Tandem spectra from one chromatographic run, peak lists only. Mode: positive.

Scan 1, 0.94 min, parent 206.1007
118.065 | 5 / 132.080 | 4 / 144.081 | 4 / 146.061 | 36 / 159.093 | 5 / 188.071 | 100 / 189.072 | 13

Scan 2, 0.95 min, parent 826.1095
188.071 | 30 / 205.099 | 38 / 393.973 | 10 / 410.889 | 5 / 530.162 | 6 / 622.028 | 100 / 623.035 | 19 / 624.032 | 9 / 638.119 | 6 / 644.014 | 19

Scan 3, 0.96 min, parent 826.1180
188.069 | 25 / 203.057 | 6 / 205.097 | 36 / 206.098 | 5 / 540.005 | 8 / 621.954 | 7 / 622.026 | 100 / 623.033 | 29 / 644.015 | 16 / 645.017 | 5

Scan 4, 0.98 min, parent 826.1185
188.070 | 18 / 203.055 | 9 / 205.096 | 19 / 331.964 | 9 / 477.981 | 10 / 539.999 | 8 / 558.018 | 9 / 622.031 | 100 / 623.028 | 10 / 644.015 | 8

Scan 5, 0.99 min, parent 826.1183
188.070 | 22 / 203.049 | 4 / 205.099 | 21 / 243.941 | 5 / 351.960 | 4 / 540.010 | 7 / 558.033 | 4 / 622.027 | 100 / 623.036 | 14 / 624.032 | 5

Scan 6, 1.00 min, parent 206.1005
118.064 | 10 / 143.072 | 6 / 144.079 | 11 / 146.060 | 37 / 147.064 | 4 / 159.092 | 6 / 170.059 | 5 / 188.071 | 100 / 189.074 | 11

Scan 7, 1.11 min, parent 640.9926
329.944 | 45 / 389.002 | 46 / 397.050 | 70 / 452.102 | 46 / 489.579 | 51 / 492.493 | 51 / 540.026 | 45 / 601.467 | 54 / 602.019 | 100 / 641.001 | 85

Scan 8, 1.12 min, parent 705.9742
313.145 | 6 / 459.115 | 6 / 515.144 | 6 / 524.489 | 6 / 602.030 | 14 / 622.032 | 12 / 643.900 | 10 / 644.010 | 100 / 645.005 | 12 / 645.312 | 9

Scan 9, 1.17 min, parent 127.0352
82.067 | 11 / 84.960 | 100 / 100.990 | 10 / 102.968 | 24 / 109.065 | 14 / 110.064 | 15 / 120.980 | 28

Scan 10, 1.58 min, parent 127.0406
82.063 | 9 / 84.960 | 35 / 86.958 | 9 / 100.093 | 7 / 102.969 | 11 / 108.961 | 4 / 110.032 | 5 / 112.974 | 5 / 125.021 | 4 / 127.040 | 100

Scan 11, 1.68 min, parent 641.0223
150.060 | 92 / 167.120 | 76 / 220.975 | 84 / 243.096 | 100 / 249.994 | 65 / 252.933 | 65 / 352.923 | 70 / 353.962 | 68 / 406.048 | 86 / 549.628 | 81

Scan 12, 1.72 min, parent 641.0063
197.045 | 42 / 318.681 | 41 / 332.151 | 45 / 401.907 | 46 / 455.166 | 57 / 458.018 | 45 / 460.030 | 49 / 475.666 | 48 / 602.020 | 45 / 641.006 | 100

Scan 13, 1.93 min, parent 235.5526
86.098 | 9 / 119.023 | 9 / 124.995 | 11 / 133.016 | 10 / 137.009 | 15 / 163.039 | 100 / 175.026 | 10 / 206.041 | 10 / 215.045 | 11 / 231.021 | 24

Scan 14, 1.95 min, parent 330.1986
86.096 | 69 / 126.052 | 22 / 149.057 | 21 / 156.076 | 100 / 183.148 | 90 / 225.127 | 27 / 274.158 | 61 / 294.185 | 32 / 312.178 | 21 / 330.201 | 59

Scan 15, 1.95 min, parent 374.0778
117.034 | 8 / 143.006 | 15 / 143.096 | 7 / 145.026 | 9 / 161.012 | 9 / 163.039 | 100 / 164.043 | 15 / 338.995 | 11 / 339.964 | 8 / 355.104 | 10

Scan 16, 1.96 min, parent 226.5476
137.022 | 18 / 163.039 | 100 / 164.046 | 15 / 184.971 | 12 / 189.013 | 19 / 197.027 | 17 / 203.023 | 35 / 215.017 | 15 / 215.042 | 19 / 215.095 | 15

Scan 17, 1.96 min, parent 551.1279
163.039 | 100 / 212.998 | 12 / 360.967 | 9 / 373.125 | 11 / 374.078 | 38 / 381.022 | 9 / 393.735 | 9 / 429.072 | 10 / 452.080 | 9 / 548.036 | 9

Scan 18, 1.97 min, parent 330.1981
86.096 | 78 / 98.061 | 30 / 110.070 | 39 / 126.054 | 35 / 156.076 | 95 / 183.150 | 100 / 211.143 | 53 / 255.147 | 30 / 274.158 | 79 / 330.195 | 79

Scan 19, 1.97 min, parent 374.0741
117.036 | 18 / 124.992 | 16 / 145.032 | 13 / 163.038 | 100 / 164.042 | 15 / 170.998 | 16 / 252.924 | 14 / 273.025 | 21 / 355.113 | 12 / 374.076 | 18

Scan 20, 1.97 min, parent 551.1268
163.039 | 100 / 291.018 | 10 / 305.058 | 9 / 374.076 | 16 / 375.081 | 9 / 405.080 | 18 / 419.063 | 12 / 476.364 | 10 / 480.856 | 9 / 499.026 | 9

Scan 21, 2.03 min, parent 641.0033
171.121 | 49 / 227.100 | 48 / 251.072 | 54 / 296.068 | 49 / 323.725 | 56 / 337.707 | 46 / 446.968 | 54 / 575.651 | 51 / 602.020 | 100 / 640.996 | 100

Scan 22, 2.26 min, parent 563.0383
221.873 | 11 / 283.117 | 12 / 293.015 | 100 / 294.014 | 18 / 311.022 | 10 / 313.198 | 11 / 344.992 | 15 / 364.081 | 11 / 373.193 | 11 / 470.275 | 10

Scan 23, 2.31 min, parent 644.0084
318.004 | 7 / 336.412 | 7 / 336.651 | 6 / 356.954 | 8 / 486.010 | 6 / 535.079 | 6 / 602.018 | 9 / 640.314 | 7 / 640.987 | 13 / 644.012 | 100

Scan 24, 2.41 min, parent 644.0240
127.038 | 72 / 232.040 | 53 / 277.099 | 53 / 391.985 | 60 / 435.983 | 94 / 471.957 | 62 / 481.007 | 57 / 482.247 | 53 / 562.015 | 83 / 641.022 | 100

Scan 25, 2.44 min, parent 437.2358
165.943 | 9 / 217.135 | 8 / 219.117 | 9 / 243.071 | 10 / 246.072 | 9 / 258.939 | 9 / 311.949 | 9 / 330.918 | 8 / 364.677 | 8 / 437.231 | 100

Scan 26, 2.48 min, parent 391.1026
86.101 | 13 / 121.032 | 12 / 177.052 | 18 / 181.104 | 10 / 193.022 | 10 / 215.056 | 9 / 270.060 | 9 / 277.923 | 9 / 347.297 | 10 / 391.102 | 100

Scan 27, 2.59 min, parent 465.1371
98.072 | 13 / 147.044 | 25 / 203.054 | 24 / 214.090 | 10 / 251.083 | 10 / 290.019 | 10 / 303.085 | 13 / 303.113 | 10 / 319.100 | 12 / 465.138 | 100

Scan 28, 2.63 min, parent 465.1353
157.046 | 12 / 203.056 | 10 / 223.094 | 10 / 303.086 | 31 / 319.096 | 10 / 320.115 | 9 / 398.942 | 9 / 462.242 | 22 / 463.247 | 18 / 465.133 | 100

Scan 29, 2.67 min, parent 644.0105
168.058 | 9 / 169.033 | 10 / 434.145 | 7 / 476.984 | 9 / 543.027 | 8 / 587.688 | 7 / 602.021 | 12 / 603.010 | 8 / 640.995 | 16 / 644.010 | 100

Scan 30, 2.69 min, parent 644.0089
163.028 | 6 / 439.188 | 6 / 458.352 | 8 / 461.214 | 6 / 478.014 | 7 / 528.751 | 6 / 547.272 | 7 / 602.022 | 11 / 640.994 | 11 / 644.014 | 100

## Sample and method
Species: Homo sapiens
Instrument: impact
Time: day 24
Material: feces
Extract: ethanol-water (9:1)
Method: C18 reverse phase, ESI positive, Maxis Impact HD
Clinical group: healthy
Project: Malawi Legume Study
Accession: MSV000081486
